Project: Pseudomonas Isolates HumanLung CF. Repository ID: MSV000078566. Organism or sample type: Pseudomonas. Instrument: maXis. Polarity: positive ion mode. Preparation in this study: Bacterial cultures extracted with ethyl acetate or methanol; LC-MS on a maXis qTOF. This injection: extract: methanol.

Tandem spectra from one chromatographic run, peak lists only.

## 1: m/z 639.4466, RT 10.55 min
156.0743  56
171.0629  62
226.9498  87
236.0479  63
255.2277  61
283.2597  62
284.3140  60
331.1209  58
362.9238  91
432.9133  91
447.9007  56
465.2252  67
553.4136  54
569.3093  94
570.3188  80
592.2892  60
606.3900  63
607.3898  57
614.0472  56
637.0008  56
637.3797  100
637.5465  95

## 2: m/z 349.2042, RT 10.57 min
122.9902  57
142.1200  55
147.1142  57
160.1392  82
161.1353  66
213.0129  53
218.9395  49
228.7592  73
266.8113  68
331.2543  100
347.1591  91
347.2008  61

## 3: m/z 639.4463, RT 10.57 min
186.0865  62
221.9763  75
226.9528  55
255.2273  53
283.2711  55
284.2599  53
300.9895  74
310.2762  55
331.2615  51
396.8497  54
422.8708  57
537.8304  63
552.3554  55
553.2957  58
556.2386  65
569.3040  79
570.3168  78
589.6281  67
593.5043  59
636.6401  63
637.4208  100
637.4614  86

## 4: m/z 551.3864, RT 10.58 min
156.8231  58
199.0949  67
213.9431  55
231.1396  55
287.1486  60
330.7765  54
345.8897  55
353.2924  57
357.0382  57
372.9101  58
396.1524  60
419.2821  53
428.8817  63
477.2911  53
481.2639  58
482.2729  75
484.2585  62
504.3040  62
548.3492  100
549.3435  64
549.4744  60
549.8286  57

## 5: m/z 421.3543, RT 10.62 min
127.1459  39
149.0295  35
151.0959  34
158.9643  27
167.0302  31
216.9178  51
218.9171  25
226.9441  47
337.1171  39
337.9834  38
353.0750  30
354.9621  32
355.9148  28
357.1583  35
382.3123  25
388.2444  33
416.0981  37
418.2542  26
419.1386  52
419.2044  30
419.2768  100
419.7491  89

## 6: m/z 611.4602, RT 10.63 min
132.9820  38
135.0018  71
148.9295  52
149.0412  41
200.9576  48
226.9520  82
270.1526  40
270.9794  100
310.3076  37
311.3142  53
355.0895  39
404.9081  61
406.9444  38
443.3527  45
472.9263  37
474.8040  37
504.1965  56
559.3490  41
565.8567  57
589.0966  42
600.9675  42
609.3916  90

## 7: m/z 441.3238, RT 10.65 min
133.0787  35
170.9641  40
171.0135  44
176.1141  33
211.1704  33
226.9516  44
238.0021  29
273.0978  33
286.9940  33
310.1505  40
313.3191  30
341.2473  33
395.2151  32
396.9573  34
401.2221  28
402.9496  33
406.7085  40
416.3628  33
438.2429  60
438.6782  33
439.2390  100
439.3514  21

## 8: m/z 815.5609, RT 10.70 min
134.9973  73
148.9297  52
161.1180  49
174.9384  46
200.9522  100
203.0560  45
206.8929  45
265.2538  62
270.9739  46
271.0072  52
351.2463  54
362.9689  57
418.2971  49
430.9199  52
441.3028  46
490.3461  59
501.3109  55
577.5170  57
629.6849  56
630.5140  46
747.5718  47
813.4890  49

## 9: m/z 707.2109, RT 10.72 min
158.9693  43
180.0673  30
195.0729  26
226.9470  51
243.9440  26
285.0522  28
295.2562  30
297.0572  29
300.9786  28
335.2787  28
341.0338  33
420.3299  27
434.8854  28
496.2895  26
508.1136  31
508.1450  28
532.7946  26
563.4981  100
565.4919  27
571.2036  26
669.5171  26
705.4781  36

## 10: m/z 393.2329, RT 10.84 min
149.0220  67
155.1037  82
193.0994  100
218.9191  71
222.2700  87
226.8405  89
255.9399  95
267.9761  69
390.2522  58
391.1938  44

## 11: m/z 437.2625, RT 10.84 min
113.9804  58
133.9821  51
158.9607  62
243.9409  100
251.1310  67
258.0674  72
279.9426  64
290.8897  75
302.1471  52
302.9984  68
313.1779  68
321.8672  58
327.8990  64
346.2156  58
362.1998  54
370.1606  65
375.2037  59
381.2942  57
407.2097  62
434.2054  57
435.2200  86
435.3356  97

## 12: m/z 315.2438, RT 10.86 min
147.9142  30
151.8160  40
175.0253  33
186.1274  38
188.0678  44
201.8728  41
257.2978  46
294.1839  35
296.3275  32
297.7436  35
313.2069  100
313.2394  48

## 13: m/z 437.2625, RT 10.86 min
122.0918  42
127.0389  38
152.8154  39
184.8863  60
197.9877  39
207.1248  39
232.9857  40
237.8118  42
239.0283  41
239.1421  41
253.8785  39
299.0840  37
302.9224  41
303.1406  48
315.1529  39
371.1721  39
396.3033  46
401.2498  42
402.8695  68
434.2948  38
435.2238  100
435.7575  38

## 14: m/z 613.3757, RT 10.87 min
135.0066  33
157.0102  48
187.9286  39
265.9644  43
270.1923  34
270.9786  41
276.8389  34
338.9668  34
369.1510  41
383.2472  38
403.2330  41
406.9470  100
474.9391  57
481.1555  34
481.2515  35
484.3948  35
538.8604  47
609.3884  36
610.3668  39
610.4974  55
611.3465  56
611.4526  43

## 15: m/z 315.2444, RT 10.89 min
148.0497  23
175.0358  32
175.0568  30
188.8872  27
212.0704  24
258.1730  23
278.2608  25
279.9727  27
293.0758  24
296.3274  23
308.6979  35
313.2098  89
313.2334  100

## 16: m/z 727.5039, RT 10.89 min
158.9632  55
189.1005  49
191.2433  55
226.9510  97
243.8540  57
252.8714  69
333.9433  66
345.0210  47
391.1238  52
441.2882  87
460.3028  66
534.4587  47
585.4967  46
589.5204  100
663.4719  48
685.4388  63
685.4711  91
701.1414  71
723.4159  58
723.5781  60
724.9972  48
725.5687  82

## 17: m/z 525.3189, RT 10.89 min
168.0137  17
247.1991  16
250.2459  19
260.1909  24
265.9640  17
270.2944  16
271.2726  17
287.1455  19
298.3206  16
362.7871  15
375.0689  15
387.9980  15
392.9556  15
401.7959  22
449.0774  15
484.2064  17
496.4804  15
522.3165  19
522.5644  100
523.2855  16
523.5638  22
523.6032  50

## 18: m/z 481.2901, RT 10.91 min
58.0723  12
142.0521  11
158.9630  12
182.2309  11
192.0170  12
220.9430  12
226.9542  23
314.7534  11
327.8735  11
333.2052  11
345.1573  12
355.1796  12
406.1542  11
428.1649  11
432.3827  12
441.2960  100
442.2977  27
443.5287  11
455.3173  11
478.3048  21
479.2354  11
479.2622  13

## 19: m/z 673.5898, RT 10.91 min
83.9308  39
115.0860  100
129.9875  45
133.0968  38
135.0026  59
137.0673  97
158.9637  65
187.2008  37
200.9543  64
243.0559  43
257.0951  36
265.9585  53
335.3004  41
336.9199  40
359.3067  77
377.3108  46
378.2986  100
413.3318  63
417.2994  36
605.9038  49
640.9525  40
656.5317  37

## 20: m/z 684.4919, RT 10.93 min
111.1205  59
120.9700  87
137.1348  55
153.1254  49
188.9719  57
199.0923  62
208.8780  58
219.2077  65
226.9505  85
242.9290  60
267.1220  66
271.0822  56
351.2538  54
367.3259  52
420.9137  59
479.2109  60
495.2620  52
495.3284  49
521.4558  100
543.4379  81
546.4752  59
681.4191  61

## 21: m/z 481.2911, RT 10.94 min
133.0901  7
142.8953  7
209.0362  9
229.0002  9
289.2531  8
297.1499  11
308.1982  9
320.7724  9
331.1785  8
338.1631  7
373.1833  7
415.0157  9
415.1860  8
440.9811  7
441.2986  100
441.3767  7
442.2975  32
443.3078  11
444.3047  8
463.2786  8
479.2427  14
479.4243  8

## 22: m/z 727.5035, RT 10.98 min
164.0068  36
184.0838  45
185.0731  35
226.9485  55
245.1235  34
260.2521  36
289.0863  46
312.2283  38
338.1634  37
352.9005  38
391.1635  36
456.8266  34
509.5415  36
561.1351  35
589.5185  100
590.5217  76
608.9502  42
641.3367  35
657.3539  38
685.4348  68
686.4269  72
724.5013  56

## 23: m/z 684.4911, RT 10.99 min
128.9546  59
133.0842  63
145.9992  73
199.0924  59
211.1676  72
226.9550  61
248.1731  86
265.1212  70
271.1614  82
295.0788  67
347.0791  67
408.9546  67
411.1826  68
423.3217  65
442.3153  61
521.4598  85
613.3482  85
614.3447  62
668.8593  59
681.3902  100
682.4968  91
682.6183  57

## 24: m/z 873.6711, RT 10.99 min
128.0389  9
134.9998  8
195.0009  9
226.9516  27
269.7740  8
270.9743  9
315.1522  13
389.8778  10
441.2978  60
442.2961  22
443.2948  11
455.3122  100
456.3153  13
457.2909  18
458.2906  12
470.9286  10
566.8826  14
607.3997  9
674.6708  9
702.8737  12
741.9094  10
871.5979  14

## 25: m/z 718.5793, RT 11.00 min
149.1292  10
180.0411  8
226.9489  30
270.9800  8
282.2772  12
308.2861  10
311.2591  10
362.9210  8
430.9102  10
439.2903  13
445.9678  8
447.9081  14
462.3078  9
481.2654  8
575.5081  16
577.5186  100
578.5210  51
579.5267  11
650.8854  9
715.4228  16
716.4512  11
716.5245  20

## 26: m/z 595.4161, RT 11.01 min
132.9847  31
155.8136  40
227.2067  35
271.9846  32
275.0810  34
283.0476  40
321.8643  39
330.1661  33
362.9280  38
430.9166  35
451.1635  35
456.8313  40
511.2141  32
523.4457  33
525.2860  87
526.2874  65
526.3402  43
527.8750  31
592.4352  31
593.3156  31
593.5118  100
593.8355  46

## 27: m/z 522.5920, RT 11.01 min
87.9013  20
138.1130  24
172.9549  25
184.8893  33
203.1358  25
270.3105  22
283.1715  28
284.2897  23
307.0333  22
317.0388  30
343.1432  21
388.8496  21
414.8179  23
433.1995  23
453.1942  22
455.3113  100
456.3212  33
457.2694  27
459.3352  27
504.3456  31
519.2556  32
520.3141  28

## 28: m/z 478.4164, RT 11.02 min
120.9865  59
149.0267  58
183.1404  51
203.0338  46
210.2350  58
221.1359  46
264.2702  58
276.1016  54
318.1841  53
341.1301  47
353.2336  46
411.2193  46
412.1357  46
419.2833  49
433.3071  46
434.4095  48
441.2956  93
441.3455  63
459.2822  84
475.1915  61
476.3876  51
476.4844  100

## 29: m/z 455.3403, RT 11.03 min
73.0274  65
171.0060  48
172.0091  64
175.0156  52
185.0490  55
222.9653  62
312.1831  52
315.1653  71
321.8538  49
327.3633  61
333.2791  56
349.2291  53
363.8688  53
390.2203  56
409.9094  53
413.2682  55
414.1498  52
419.7644  87
435.3972  48
453.1857  67
453.2423  100
453.7792  65

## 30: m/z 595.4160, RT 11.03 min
158.9597  25
163.9820  22
213.1472  21
226.9507  38
252.8682  21
265.9614  23
287.1496  24
350.3752  21
392.9014  26
400.9041  27
418.9536  25
484.2689  23
509.2714  35
525.2867  100
525.3263  43
527.2767  21
529.8290  30
553.8873  23
557.5269  21
593.3745  44
593.4377  22
593.5693  22

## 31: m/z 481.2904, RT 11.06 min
121.0281  11
149.0225  11
155.0670  11
210.1196  13
244.7346  12
259.1110  11
275.1603  14
283.2619  13
307.1932  12
307.3611  11
356.0062  12
363.0342  12
375.1891  11
377.6983  11
404.2011  12
418.0417  14
433.3346  13
441.2984  100
442.2935  12
474.8100  11
478.3215  17
479.2113  11

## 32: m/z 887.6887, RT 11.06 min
158.9636  6
197.9797  7
226.9543  16
261.1647  6
315.1464  6
329.0970  7
362.9735  8
390.2791  6
390.3773  7
401.9842  6
430.9145  7
444.9433  7
451.3495  6
455.3141  100
455.3782  8
456.3151  46
457.3172  15
465.3778  6
469.2885  6
762.5048  6
815.5247  8
825.3630  6

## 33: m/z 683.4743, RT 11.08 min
67.0070  10
123.1153  11
151.1550  12
211.2111  11
214.0251  10
219.2198  10
226.9566  13
237.2233  10
270.9745  10
280.9627  10
311.2548  10
331.1139  11
352.3104  10
401.9417  11
482.9514  12
543.4531  11
547.4704  100
548.4877  10
613.3296  12
614.3583  11
632.4249  14
679.5887  27

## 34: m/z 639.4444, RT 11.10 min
158.9734  56
165.0152  51
173.0647  49
173.1511  58
231.1643  45
259.7324  62
267.0490  57
283.2622  81
321.1255  60
347.1125  48
352.9005  54
378.1620  46
394.2704  44
413.2791  48
440.0753  46
569.3240  72
576.2320  46
636.3181  56
636.4252  45
636.6343  47
637.3890  100
637.5413  83

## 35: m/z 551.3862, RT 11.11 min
122.1014  49
133.0879  39
142.0619  33
147.9944  32
171.0623  75
299.3527  34
304.1497  33
345.9051  42
346.8901  35
354.1050  32
376.4577  45
427.2688  36
465.2360  55
471.5419  33
481.2602  100
482.2577  49
483.2675  50
503.2388  41
504.2737  36
508.5437  95
529.6679  50
543.3779  34

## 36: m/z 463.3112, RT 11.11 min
111.0388  42
149.0212  41
186.0868  35
189.0815  43
217.9196  36
221.1387  32
230.0585  39
275.1567  34
276.1543  48
288.1986  36
327.8813  34
328.9562  37
337.1589  36
374.7495  45
379.1100  36
389.0689  38
399.2400  34
419.3217  100
421.2937  36
460.3075  59
461.2930  44
461.4052  37

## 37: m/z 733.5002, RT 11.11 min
149.1533  45
167.9833  92
185.9923  48
222.1458  59
226.9494  100
270.9812  45
299.1978  65
362.9251  72
413.2012  64
414.2036  50
430.9187  64
456.2782  46
475.9417  53
478.2319  56
556.8873  48
589.5209  46
591.5342  83
597.4768  62
600.3739  54
689.4087  66
710.1478  51
730.5420  67

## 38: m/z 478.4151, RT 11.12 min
127.1525  36
141.1385  26
149.0231  58
171.1358  32
210.1165  29
226.9457  30
270.9747  26
275.0478  32
361.3299  31
393.2597  30
395.2231  32
400.9672  30
418.2080  27
433.3398  27
440.1588  37
441.2928  100
460.2776  34
461.3026  26
462.2860  30
475.3472  29
476.1457  34
476.4825  54

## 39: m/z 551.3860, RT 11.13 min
92.8794  65
113.1283  57
135.0044  77
144.0799  92
158.9583  100
170.0885  96
199.0924  76
201.9718  58
210.1107  59
227.1975  66
256.2713  61
287.1421  74
320.8688  66
481.4874  58
482.2676  76
508.5452  69
520.8037  66
535.5220  68
548.5938  65
549.1252  61
549.3655  72
549.4706  62

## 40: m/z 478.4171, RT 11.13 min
133.0828  60
135.0021  56
149.0246  48
209.0406  57
251.0966  48
276.1740  57
277.2198  48
279.1944  48
284.9954  51
313.1980  47
340.0282  48
341.1628  49
400.2781  52
417.3092  52
433.3260  58
441.2973  100
459.2835  99
459.3389  47
460.3031  49
474.7833  47
474.8354  48
476.4791  70

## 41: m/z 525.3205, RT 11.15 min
158.9659  53
240.1494  44
271.0795  40
284.2872  42
313.1994  51
321.9675  45
341.1923  42
392.0651  41
412.8060  53
438.2075  45
438.8450  49
455.3205  50
456.3219  84
464.6503  45
506.2936  59
518.3232  41
522.5664  100
522.6238  63
523.2040  51
523.3104  86
523.5620  99
523.6089  43

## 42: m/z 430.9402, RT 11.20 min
141.1671  9
149.0223  13
150.0304  19
158.9628  33
169.8993  8
209.8803  7
214.0689  7
226.9189  11
226.9521  100
227.9872  7
251.1189  7
294.2014  8
296.9482  9
311.2942  7
362.9233  7
389.1753  7
397.2353  7
415.2493  20
416.2537  13
428.2678  8
429.2427  12
429.3157  14

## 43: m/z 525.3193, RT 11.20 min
135.0069  24
166.0880  35
171.0085  27
177.1138  20
221.1537  22
226.9549  25
267.2704  25
270.2776  23
284.2993  22
341.6742  25
454.9749  20
455.3197  57
455.4716  28
456.3207  21
457.3248  21
522.3675  21
522.5620  100
523.2090  21
523.2722  32
523.2850  30
523.5688  70
523.6688  21

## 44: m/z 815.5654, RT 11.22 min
103.0472  74
121.1003  70
135.0031  78
158.9610  55
178.1214  61
186.0001  56
217.1187  49
221.2276  52
226.9557  52
247.1370  53
248.2486  58
250.0198  51
260.9396  49
266.0352  51
395.1997  56
404.9374  56
474.9313  77
577.5248  100
578.5381  55
670.7599  55
749.4512  73
752.5208  58

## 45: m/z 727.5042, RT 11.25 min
69.8991  28
150.1343  24
252.8679  25
253.8788  35
265.9608  37
362.9235  42
399.1210  26
429.2949  24
507.8187  25
531.7721  27
566.8869  26
574.5620  27
589.5176  57
589.5958  33
591.5278  25
657.3732  25
685.4274  100
706.8279  27
722.0798  25
723.9147  24
724.9986  24
725.8116  24

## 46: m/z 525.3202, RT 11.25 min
122.0985  16
201.1077  16
219.2081  24
244.2650  20
287.1257  17
292.3512  21
306.8415  18
375.1967  30
393.2757  20
450.3734  20
455.1870  16
455.2506  19
490.3029  20
492.3006  18
521.3362  16
522.2491  15
522.4355  16
522.5598  100
522.6006  59
523.2714  39
523.5638  50
523.6214  22

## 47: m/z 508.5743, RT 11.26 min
197.9768  39
227.1287  49
248.2078  39
251.2828  39
256.2635  43
257.2726  40
265.9611  41
284.2984  59
304.9708  57
362.9430  43
371.0729  54
385.9985  40
406.2235  43
422.2174  49
437.2318  48
438.2457  58
441.2116  48
475.3041  43
485.3154  43
500.8930  41
505.5208  100
506.5171  73

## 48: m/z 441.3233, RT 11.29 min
129.9890  55
180.0193  28
220.8632  28
226.9453  28
243.1181  29
275.1034  26
286.2425  26
294.1631  35
304.9700  33
307.9780  36
353.8200  26
377.2015  28
381.3640  28
383.1300  29
400.2474  33
406.2203  26
436.4801  26
438.2386  37
438.2818  28
439.1944  37
439.2411  100
439.3143  56

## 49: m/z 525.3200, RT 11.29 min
228.2300  31
254.9986  34
270.2771  29
276.1175  34
314.1750  29
318.8699  34
320.9539  29
388.8447  32
415.7332  29
456.3163  30
457.2683  30
458.2771  30
461.8319  44
469.0171  30
469.2110  40
489.3111  29
522.2479  32
522.3417  30
522.5607  32
522.5842  73
523.2514  34
523.5659  100

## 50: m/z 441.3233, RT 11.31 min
117.0920  27
142.1162  34
200.1857  28
240.9298  30
305.2641  28
316.1141  27
330.9358  38
371.1488  31
372.1191  30
375.2074  31
379.1100  34
387.2966  28
395.2462  30
399.2440  39
400.2856  29
406.7361  30
422.2083  28
438.2404  100
438.2818  33
438.7943  36
439.2353  55
439.2765  52

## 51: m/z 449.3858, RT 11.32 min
149.0244  63
156.0840  77
164.0783  56
226.9523  59
228.0407  53
237.1064  66
243.9471  53
270.9808  58
301.8669  67
307.9885  70
335.1658  62
343.9868  58
347.1639  56
372.2113  62
381.2972  100
393.2042  70
395.3332  64
395.4005  52
407.2257  63
417.4062  71
447.2832  52
447.3165  56

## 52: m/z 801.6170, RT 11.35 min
175.0962  28
226.9511  100
242.9289  24
254.0907  25
265.9833  30
290.2046  26
299.1939  25
329.2296  49
344.8989  43
362.9272  26
405.0285  24
456.3073  24
472.3235  27
497.5224  32
525.3124  25
634.8676  28
634.9026  25
695.5310  37
696.5231  27
732.4500  61
762.5345  25
799.4692  55

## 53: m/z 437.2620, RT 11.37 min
184.8806  61
197.9763  53
262.8062  50
263.1289  68
300.9618  61
321.8597  59
353.1128  49
355.2771  55
369.0472  54
371.1677  49
373.1059  54
377.3762  69
402.2601  78
406.2143  66
407.2014  72
434.2381  58
435.2137  100
435.3500  72
435.7486  72

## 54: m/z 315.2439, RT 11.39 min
66.0122  54
114.8850  44
167.0712  53
175.1700  59
229.0665  54
246.0274  59
247.1147  45
248.9979  54
269.1141  61
274.1145  55
303.1059  46
313.1709  41
313.2249  100

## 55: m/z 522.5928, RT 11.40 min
184.8889  49
199.0922  50
209.0362  40
244.1337  42
246.0836  55
253.0643  53
270.2845  65
270.9777  39
271.3184  41
291.2156  47
301.1243  50
320.8686  42
356.3583  39
385.1696  44
455.3064  100
462.4224  40
467.2611  39
480.6754  39
487.2846  45
512.4058  41
519.8316  50
520.3317  41

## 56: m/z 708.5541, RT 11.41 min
121.1022  8
164.0060  10
226.9531  8
270.9767  13
307.2523  8
324.7039  9
439.2026  17
495.2644  100
496.2690  49
547.4615  9
551.3275  55
552.3304  12
569.3174  13
569.4475  8
607.3925  18
608.3942  16
640.5200  8
663.4556  55
664.4555  24
665.4567  9
688.1628  9
706.4732  11

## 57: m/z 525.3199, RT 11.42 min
113.1197  26
122.0895  27
144.1419  29
158.9607  26
188.0977  32
219.1782  26
256.9786  25
272.1645  29
303.1162  24
327.2040  27
355.2212  43
368.1690  36
455.3814  34
457.2855  28
475.5071  26
519.8683  25
522.3300  25
522.5622  100
523.2579  33
523.2998  29
523.3973  27
523.5583  65

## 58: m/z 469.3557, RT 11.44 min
128.1537  11
156.0991  11
166.0903  16
226.9528  28
261.1402  14
265.9639  24
268.9642  10
295.3215  11
296.3173  10
299.1289  15
312.8086  9
336.0155  10
384.2256  10
398.8862  17
399.2598  11
427.2687  9
427.3016  14
466.4318  10
467.1050  100
467.2012  12
467.2601  16
467.2958  12

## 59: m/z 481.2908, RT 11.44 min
121.0695  25
122.0984  23
148.0667  20
149.0221  20
250.9326  22
273.0945  19
275.9889  21
288.2121  27
289.1789  23
336.1942  22
347.1569  25
363.1777  28
379.6995  20
386.1077  20
409.2040  20
440.7642  22
441.2982  100
442.3062  23
446.7912  25
479.1677  31
479.2341  20
479.2809  27

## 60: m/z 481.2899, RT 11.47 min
176.0771  30
176.1352  26
217.0803  26
226.2088  32
226.9605  40
228.1370  23
300.2999  23
323.1859  25
369.1166  34
371.0878  26
381.1429  32
397.1316  30
431.8788  30
439.3492  27
441.2977  100
442.3036  31
458.9679  32
473.3709  27
474.8352  28
478.2446  26
478.7756  29
479.3578  30

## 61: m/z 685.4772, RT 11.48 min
496.2689  7
547.4660  21
548.4789  18
664.4595  12
683.4332  100

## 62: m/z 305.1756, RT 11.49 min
111.1182  33
260.2805  28
261.1768  31
262.1455  31
303.1031  26
303.1393  100
303.1900  38

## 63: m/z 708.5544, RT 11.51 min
158.9655  3
227.1970  2
307.1082  2
383.1362  6
439.2030  28
440.2043  6
441.2079  2
495.2660  100
496.2682  30
497.2728  5
551.3265  47
552.3303  16
553.3338  5
607.3905  15
608.3939  7
609.3999  2
663.4534  60
663.5707  2
664.4565  30
665.4595  8
666.4649  3
706.4847  3
